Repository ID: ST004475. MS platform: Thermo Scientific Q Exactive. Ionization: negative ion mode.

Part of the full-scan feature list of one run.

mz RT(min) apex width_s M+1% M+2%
114.935 1.26 1.7e5 3 - -
227.129 1.26 1.6e5 14 - -
261.134 1.26 1.6e5 9 - -
241.145 1.26 1.6e5 11 - -
173.118 1.26 1.6e5 12 - -
287.114 1.26 1.5e5 8 - -
287.150 1.26 1.5e5 10 - -
307.140 1.26 1.4e5 9 - -
405.213 1.26 1.3e5 8 - -
255.124 1.26 1.2e5 9 - -
393.213 1.26 1.2e5 6 - -
449.239 1.26 1.0e5 5 - -
130.061 1.26 1.0e5 17 - -
345.192 1.26 9.3e4 7 - -
319.140 1.26 8.7e4 13 - -
333.156 1.27 3.1e5 10 - -
314.946 1.27 2.9e5 13 - -
275.114 1.27 2.8e5 9 - -
349.187 1.27 2.7e5 9 - -
315.181 1.27 2.2e5 9 - -
180.923 1.27 2.2e5 5 - -
171.958 1.27 2.1e5 5 - -
246.981 1.27 1.8e5 7 - -
220.996 1.27 1.6e5 11 - -
247.119 1.27 1.6e5 19 - -
117.929 1.27 1.5e5 8 - -
235.974 1.27 1.4e5 13 - -
351.166 1.27 1.4e5 7 - -
110.025 1.27 1.2e5 16 - -
197.082 1.27 1.1e5 9 - -
153.092 1.27 9.3e4 11 - -
120.987 1.27 8.1e4 13 - -
157.051 1.28 3.1e5 12 - -
223.134 1.28 2.7e5 17 - -
147.066 1.28 2.7e5 11 - -
159.939 1.28 2.5e5 10 - -
157.872 1.28 2.1e5 7 - -
406.167 1.28 1.6e5 8 - -
285.134 1.28 1.5e5 11 - -
345.016 1.28 1.2e5 6 - -
213.113 1.28 1.1e5 14 - -
159.869 1.28 9.9e4 6 - -
321.156 1.28 9.7e4 9 - -
111.009 1.28 9.1e4 14 - -
103.957 1.28 8.9e4 5 - -
153.056 1.28 8.0e4 14 - -
361.182 1.28 7.8e4 5 - -
173.045 1.29 3.2e5 10 - -
148.906 1.29 2.7e5 6 - -
112.999 1.29 2.0e5 15 - -
271.119 1.29 2.0e5 11 - -
104.021 1.29 1.9e5 13 - -
164.035 1.29 1.9e5 11 - -
158.082 1.29 1.8e5 13 - -
149.945 1.29 1.7e5 6 - -
381.009 1.29 1.6e5 7 - -
110.976 1.29 1.4e5 8 - -
131.035 1.29 1.4e5 24 - -
144.067 1.29 1.4e5 10 - -
116.935 1.29 1.2e5 11 - -
72.993 1.29 1.1e5 15 - -
155.108 1.29 1.1e5 11 - -
207.139 1.29 1.1e5 12 - -
94.972 1.29 1.1e5 17 - -
136.991 1.29 1.1e5 16 - -
146.046 1.29 9.8e4 10 - -
166.014 1.29 9.5e4 12 - -
256.996 1.29 9.1e4 7 - -
205.108 1.29 8.4e4 9 - -
217.072 1.29 8.0e4 13 - -
143.991 1.30 2.6e5 7 - -
191.092 1.30 2.4e5 9 - -
202.026 1.30 2.4e5 18 - -
114.936 1.30 2.4e5 13 - -
127.997 1.30 2.2e5 14 - -
456.182 1.30 2.1e5 6 - -
454.188 1.30 1.9e5 9 - -
133.992 1.30 1.8e5 8 - -
169.850 1.30 1.5e5 4 - -
143.035 1.30 1.4e5 10 - -
215.129 1.30 1.4e5 10 - -
158.989 1.30 1.2e5 12 - -
328.984 1.30 1.2e5 6 - -
125.061 1.30 1.2e5 13 - -
169.051 1.30 1.1e5 12 - -
168.067 1.30 1.1e5 26 - -
219.124 1.30 1.0e5 8 - -
139.020 1.30 9.6e4 14 - -
163.040 1.30 9.6e4 16 - -
175.097 1.30 9.0e4 8 - -
77.015 1.30 8.7e4 14 - -
170.082 1.30 8.2e4 10 - -
139.040 1.30 7.5e4 13 - -
187.061 1.31 2.5e5 10 - -
133.051 1.31 2.2e5 8 - -
263.012 1.31 1.7e5 7 - -
260.122 1.31 1.7e5 13 - -
412.192 1.31 1.4e5 5 - -
176.817 1.31 1.4e5 4 - -
90.028 1.31 1.4e5 14 - -
496.045 1.31 1.1e5 6 - -
203.056 1.31 8.6e4 13 - -
202.072 1.31 8.3e4 7 - -
280.094 1.31 8.2e4 12 - -
243.087 1.31 7.0e4 5 - -
178.815 1.32 1.7e5 5 - -
167.851 1.32 9.3e4 3 - -
169.017 1.32 8.7e4 13 - -
181.087 1.32 5.7e4 4 - -
219.087 1.33 3.0e5 10 - -
202.091 1.33 1.7e5 11 - -
246.008 1.33 1.6e5 7 - -
135.971 1.33 1.3e5 18 - -
239.033 1.33 1.3e5 7 - -
387.026 1.33 1.1e5 7 - -
112.015 1.33 1.1e5 13 - -
181.009 1.33 1.0e5 7 - -
219.007 1.33 9.9e4 11 - -
152.047 1.33 6.5e4 8 - -
189.008 1.33 6.1e4 5 - -
269.139 1.34 3.2e5 13 - -
84.951 1.34 2.9e5 9 - -
145.087 1.34 2.1e5 13 - -
189.077 1.34 2.1e5 11 - -
283.029 1.34 2.0e5 9 - -
248.997 1.34 1.7e5 6 - -
235.119 1.34 1.6e5 9 - -
115.004 1.34 1.3e5 11 - -
126.936 1.34 1.2e5 12 - -
172.098 1.34 1.2e5 9 - -
130.944 1.34 1.1e5 9 - -
125.036 1.34 9.5e4 15 - -
146.054 1.34 8.3e4 6 - -
153.982 1.34 8.2e4 4 - -
140.072 1.34 8.1e4 7 - -
153.031 1.34 7.9e4 13 - -
215.002 1.34 7.3e4 3 - -
154.087 1.34 7.2e4 8 - -
140.036 1.34 6.9e4 5 - -
124.040 1.34 6.7e4 7 - -
459.326 1.34 6.5e4 9 - -
142.917 1.34 6.1e4 3 - -
209.155 1.34 5.7e4 3 - -
115.921 1.35 2.4e5 9 - -
100.946 1.35 1.7e5 11 - -
150.056 1.35 1.6e5 18 - -
100.934 1.35 7.7e4 7 - -
108.022 1.35 6.8e4 13 - -
141.030 1.36 6.4e4 11 - -
157.994 1.36 6.3e4 4 - -
139.015 1.36 4.9e4 4 - -
172.040 1.37 1.9e5 13 - -
216.033 1.37 1.3e5 12 - -
842.582 1.37 8.1e4 14 - -
270.143 1.37 7.5e4 3 - -
119.947 1.38 3.0e5 14 - -
283.080 1.38 2.1e5 17 - -
121.944 1.38 1.1e5 8 - -
409.253 1.38 1.0e5 6 - -
152.035 1.38 7.2e4 22 - -
427.032 1.38 6.4e4 5 - -
410.222 1.39 1.5e5 5 - -
183.005 1.39 1.2e5 13 - -
118.030 1.39 9.4e4 14 - -
159.056 1.39 8.3e4 10 - -
409.273 1.39 7.4e4 2 - -
427.169 1.40 2.2e5 7 - -
189.861 1.40 2.1e5 5 - -
191.859 1.40 1.0e5 6 - -
178.051 1.40 1.0e5 12 - -
188.035 1.40 9.9e4 29 - -
449.173 1.40 7.6e4 7 - -
143.868 1.40 7.6e4 5 - -
280.992 1.40 6.7e4 3 - -
353.014 1.41 1.7e5 5 - -
278.995 1.41 1.6e5 6 - -
199.714 1.41 1.3e5 7 - -
626.271 1.41 1.0e5 10 - -
277.016 1.41 9.9e4 5 - -
214.988 1.41 6.3e4 16 - -
176.837 1.42 2.8e5 4 - -
654.302 1.42 2.0e5 15 - -
199.895 1.42 1.2e5 6 - -
173.843 1.42 9.9e4 4 - -
175.840 1.42 8.3e4 5 - -
355.011 1.42 7.1e4 3 - -
738.508 1.42 5.9e4 16 - -
156.866 1.43 2.4e5 7 - -
151.874 1.43 1.7e5 7 - -
205.072 1.43 8.4e4 13 - -
206.057 1.43 6.7e4 9 - -
429.166 1.43 6.5e4 7 - -
182.010 1.43 6.1e4 9 - -
261.098 1.43 4.9e4 5 - -
319.176 1.44 6.9e4 6 - -
347.153 1.44 6.6e4 5 - -
541.074 1.45 3.0e5 5 24 95
333.092 1.45 2.2e5 6 - -
192.049 1.45 2.1e5 5 - -
168.914 1.45 1.5e5 10 - -
138.890 1.45 1.3e5 5 - -
176.981 1.45 1.2e5 15 - -
369.068 1.45 8.7e4 3 - -
173.004 1.45 7.9e4 13 - -
210.931 1.45 7.8e4 10 - -
127.874 1.45 6.5e4 15 - -
844.607 1.45 6.2e4 10 - -
329.190 1.45 6.2e4 3 - -
174.861 1.45 6.0e4 6 - -
168.832 1.46 3.1e5 14 - -
158.847 1.46 2.9e5 19 - -
130.996 1.46 2.7e5 19 - -
171.831 1.46 2.2e5 16 - -
197.898 1.46 2.1e5 6 - -
173.829 1.46 1.7e5 16 - -
330.919 1.46 1.2e5 18 - -
545.068 1.46 1.1e5 5 - -
170.911 1.46 9.3e4 15 - -
655.306 1.46 8.5e4 9 - -
514.284 1.46 8.3e4 10 - -
276.978 1.46 7.0e4 13 - -
766.539 1.46 6.2e4 15 - -
205.049 1.46 6.0e4 5 - -
762.508 1.46 5.9e4 12 - -
108.046 1.46 5.7e4 20 - -
162.906 1.46 4.8e4 16 - -
138.860 1.46 1.3e5 17 - -
130.957 1.46 1.1e5 13 - -
150.887 1.46 1.1e5 24 - -
219.855 1.46 1.1e5 29 - -
210.842 1.46 6.2e4 13 - -
226.996 1.46 5.7e4 13 - -
156.998 1.46 5.3e4 12 - -
231.078 1.46 4.3e4 4 - -
157.872 1.47 8.8e4 5 - -
792.531 1.47 7.0e4 13 - -
208.935 1.47 6.2e4 16 - -
178.978 1.47 4.8e4 8 - -
197.118 1.47 3.9e4 15 - -
134.036 1.47 3.6e4 3 - -
816.531 1.48 1.6e5 14 51 -
194.956 1.48 1.4e5 16 - -
161.045 1.48 1.2e5 22 - -
152.884 1.48 1.1e5 20 - -
867.595 1.48 7.2e4 15 - -
194.906 1.48 6.8e4 16 - -
197.082 1.48 5.1e4 11 - -
132.946 1.48 4.9e4 13 - -
155.046 1.48 3.4e4 22 - -
132.993 1.49 5.4e4 14 - -
199.954 1.49 4.4e4 15 - -
87.020 1.49 4.0e4 8 - -
845.566 1.49 3.9e4 8 - -
179.035 1.49 3.9e4 13 - -
842.548 1.49 3.7e4 4 - -
276.932 1.49 3.3e4 14 - -
146.867 1.50 1.5e5 19 - -
148.864 1.50 5.7e4 16 - -
124.040 1.50 4.7e4 12 - -
254.939 1.51 6.4e4 24 - -
152.047 1.51 3.7e4 17 - -
140.036 1.51 3.6e4 14 - -
144.870 1.52 1.4e5 19 - -
818.527 1.52 5.5e4 11 - -
319.056 1.52 3.9e4 11 - -
117.976 1.52 3.8e4 10 - -
793.534 1.52 3.7e4 8 - -
99.020 1.52 3.6e4 24 - -
154.051 1.52 3.1e4 4 - -
261.098 1.52 2.9e4 5 - -
241.108 1.52 2.8e4 2 - -
227.023 1.53 9.1e4 17 - -
258.921 1.53 4.9e4 17 - -
158.090 1.53 3.9e4 15 - -
191.056 1.53 3.4e4 4 - -
870.613 1.53 3.3e4 3 - -
248.973 1.54 7.9e4 20 - -
102.056 1.54 4.1e4 19 - -
252.942 1.55 1.7e5 24 - -
110.899 1.56 4.7e4 18 - -
250.145 1.56 3.6e4 24 - -
159.056 1.57 3.7e4 5 - -
130.944 1.58 5.7e4 22 - -
128.933 1.58 4.4e4 11 - -
153.982 1.58 4.0e4 18 - -
100.934 1.58 3.7e4 19 - -
129.871 1.58 3.3e4 8 - -
182.010 1.58 2.9e4 4 - -
200.951 1.58 2.9e4 15 - -
216.981 1.59 7.5e4 14 - -
844.563 1.59 7.5e4 16 - -
885.549 1.59 5.2e4 15 - -
160.914 1.59 3.7e4 11 - -
135.012 1.59 3.5e4 8 - -
407.171 1.59 2.8e4 7 - -
144.030 1.59 2.7e4 9 - -
159.030 1.60 5.7e4 14 - -
108.902 1.60 5.4e4 29 - -
250.027 1.60 2.8e4 4 - -
197.719 1.61 9.1e4 6 - -
210.983 1.61 3.0e4 4 - -
229.108 1.61 2.7e4 3 - -
231.077 1.62 4.5e4 12 - -
157.915 1.62 3.0e4 6 - -
197.897 1.63 8.4e4 11 - -
195.899 1.63 6.6e4 11 - -
132.886 1.63 4.5e4 14 - -
141.071 1.64 2.7e5 7 - -
128.892 1.64 1.1e5 21 - -
197.958 1.64 1.1e5 24 - -
74.940 1.64 4.1e4 25 - -
185.155 1.64 3.8e4 22 - -
266.804 1.64 3.6e4 8 - -
810.528 1.64 3.4e4 8 - -
140.964 1.65 2.5e5 6 - -
130.889 1.65 1.1e5 19 - -
123.045 1.65 3.1e4 17 - -
253.942 1.66 2.7e4 4 - -
234.931 1.67 3.2e4 16 - -
195.724 1.69 4.5e4 8 - -
158.871 1.69 3.3e4 11 - -
242.961 1.69 3.0e4 17 - -
197.719 1.70 5.5e4 11 - -
221.852 1.74 9.8e4 30 - -
82.030 1.74 8.4e4 55 - -
129.006 1.75 7.6e4 29 - -
269.838 1.75 3.5e4 12 - -
271.835 1.76 3.4e4 12 - -
118.005 1.78 3.0e4 17 - -
93.021 1.80 3.0e4 14 - -
197.898 1.80 2.8e4 6 - -
155.911 1.82 2.4e5 16 14 75
159.905 1.82 3.5e4 8 - -
301.826 1.83 3.2e4 12 - -
179.842 1.84 5.5e4 13 - -
261.813 1.84 2.9e4 9 - -
209.949 1.85 2.9e5 7 11 13
259.816 1.85 2.8e5 11 - -
219.845 1.85 1.1e5 12 - -
221.842 1.85 7.5e4 11 - -
177.845 1.85 6.5e4 14 - -
256.822 1.85 4.9e4 12 - -
299.829 1.85 4.5e4 11 - -
258.819 1.85 4.2e4 14 - -
253.827 1.85 4.1e4 14 - -
223.849 1.85 3.5e4 19 - -
86.997 1.85 3.3e4 17 - -
263.852 1.85 3.2e4 11 - -
191.108 1.86 3.3e4 12 - -
278.938 1.86 3.3e4 17 - -
241.156 1.86 2.9e4 10 - -
289.087 1.87 3.3e4 7 - -
352.213 1.87 3.0e4 6 - -
106.041 1.88 8.6e4 16 - -
193.979 1.88 6.6e4 9 - -
519.348 1.88 6.2e4 11 34 -
206.942 1.88 4.9e4 11 - -
161.936 1.88 4.8e4 9 - -
199.964 1.88 4.3e4 8 - -
163.988 1.88 4.2e4 11 - -
208.991 1.88 3.5e4 11 - -
201.983 1.88 3.5e4 13 - -
118.001 1.88 3.4e4 12 - -
459.327 1.90 1.9e5 12 31 -
215.051 1.90 1.4e5 11 12 -
142.973 1.90 1.3e5 7 - -
140.976 1.90 1.2e5 8 - -
195.976 1.90 9.5e4 8 - -
200.961 1.90 8.9e4 9 - -
87.973 1.90 5.0e4 9 - -
116.004 1.90 5.0e4 12 - -
218.031 1.90 4.3e4 6 - -
197.973 1.90 4.3e4 11 - -
346.260 1.90 4.1e4 7 - -
219.027 1.90 3.9e4 6 - -
144.970 1.90 3.8e4 9 - -
403.264 1.90 3.8e4 9 - -
307.078 1.90 2.9e4 7 - -
118.918 1.91 1.5e5 5 - -
159.939 1.91 1.1e5 17 - -
181.135 1.91 7.0e4 16 - -
89.970 1.91 3.5e4 11 - -
105.046 1.91 3.4e4 14 - -
233.030 1.91 3.2e4 4 - -
126.905 1.92 3.0e5 31 - -
210.983 1.92 1.1e5 7 - -
94.965 1.92 7.8e4 12 - -
301.217 1.93 3.0e5 4 - -
140.994 1.93 3.0e5 5 - -
413.195 1.93 2.8e5 3 - -
113.061 1.93 2.7e5 6 - -
353.138 1.93 2.6e5 3 - -
393.278 1.93 2.6e5 2 - -
278.995 1.93 2.5e5 3 - -
397.164 1.93 2.4e5 2 - -
415.174 1.93 2.2e5 3 - -
411.179 1.93 2.2e5 3 - -
381.169 1.93 2.0e5 2 - -
455.206 1.93 1.8e5 2 - -
439.211 1.93 1.8e5 2 - -
